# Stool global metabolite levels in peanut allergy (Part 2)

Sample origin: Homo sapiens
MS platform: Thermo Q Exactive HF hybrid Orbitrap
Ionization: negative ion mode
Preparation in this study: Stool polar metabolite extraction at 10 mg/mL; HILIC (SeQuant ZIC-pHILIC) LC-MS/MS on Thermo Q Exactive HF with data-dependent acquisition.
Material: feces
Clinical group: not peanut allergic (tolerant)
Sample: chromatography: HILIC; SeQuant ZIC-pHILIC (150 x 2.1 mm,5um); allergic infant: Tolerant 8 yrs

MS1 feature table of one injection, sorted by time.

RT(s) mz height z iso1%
461 157.050 3.1e5 - -
461 131.084 3.0e5 - -
461 152.031 2.7e5 - -
461 337.054 1.8e5 - -
461 195.087 1.6e5 - -
461 173.045 1.4e5 - -
461 153.039 1.1e5 - -
461 277.050 9.9e4 - -
461 241.108 8.1e4 - -
461 343.151 7.8e4 - -
461 455.265 7.4e4 - -
461 408.178 7.2e4 - -
461 74.024 7.0e4 - -
461 129.055 6.7e4 - -
461 274.141 6.6e4 - -
461 315.168 5.9e4 - -
461 306.120 5.7e4 - -
461 122.567 5.5e4 - -
461 102.063 5.3e4 - -
463 150.041 2.1e5 - -
463 115.075 1.7e5 - -
463 228.099 1.5e5 - -
463 121.029 1.4e5 - -
463 265.083 1.4e5 - -
463 274.094 1.4e5 - -
463 132.093 1.3e5 - -
463 257.078 1.1e5 - -
463 142.050 1.1e5 - -
463 244.082 1.1e5 - -
463 191.031 9.6e4 - -
463 229.082 8.2e4 - -
463 167.082 7.5e4 - -
463 225.088 7.1e4 - -
463 284.097 5.8e4 - -
463 129.763 5.8e4 - -
463 96.219 4.4e4 - -
465 127.039 1.7e5 - -
465 177.040 1.7e5 - -
465 218.103 1.7e5 - -
465 155.045 1.6e5 - -
465 150.017 1.3e5 - -
465 216.087 1.1e5 - -
465 220.179 9.0e4 - -
465 322.114 8.7e4 - -
465 134.048 8.2e4 - -
465 196.061 7.8e4 - -
465 100.554 6.9e4 - -
465 129.032 6.9e4 - -
465 107.873 5.9e4 - -
466 163.061 3.1e5 - -
466 161.033 2.9e5 - -
466 292.140 2.8e5 - -
466 117.055 2.6e5 - -
466 268.094 2.5e5 - -
466 224.092 2.1e5 - -
466 499.157 2.0e5 - -
466 237.098 1.7e5 - -
466 230.114 1.6e5 - -
466 263.041 1.5e5 - -
466 121.039 1.5e5 - -
466 295.069 1.3e5 - -
466 158.082 1.2e5 - -
466 217.010 1.2e5 - -
466 197.068 1.1e5 - -
466 223.033 8.6e4 - -
466 88.039 8.1e4 - -
466 151.026 7.9e4 - -
466 181.025 7.9e4 - -
466 212.017 7.7e4 - -
466 184.468 5.8e4 - -
466 107.872 4.6e4 - -
468 285.109 2.5e5 - -
468 326.125 2.0e5 - -
468 121.040 1.9e5 - -
468 270.098 1.9e5 - -
468 140.048 1.7e5 - -
468 191.002 1.6e5 - -
468 122.065 1.5e5 - -
468 279.110 1.4e5 - -
468 215.103 1.2e5 - -
468 231.107 1.1e5 - -
468 144.066 1.0e5 - -
468 307.104 9.4e4 - -
468 199.072 9.2e4 - -
468 135.011 8.8e4 - -
468 205.346 8.5e4 - -
468 301.092 7.3e4 - -
468 110.998 7.3e4 - -
468 268.962 7.2e4 - -
468 198.077 7.1e4 - -
468 157.086 7.0e4 - -
468 151.083 6.9e4 - -
468 138.662 6.9e4 - -
468 107.876 5.8e4 - -
469 128.009 2.2e5 - -
469 103.039 1.7e5 - -
469 266.090 1.5e5 - -
469 283.068 1.3e5 - -
469 214.072 1.3e5 - -
469 154.975 1.2e5 - -
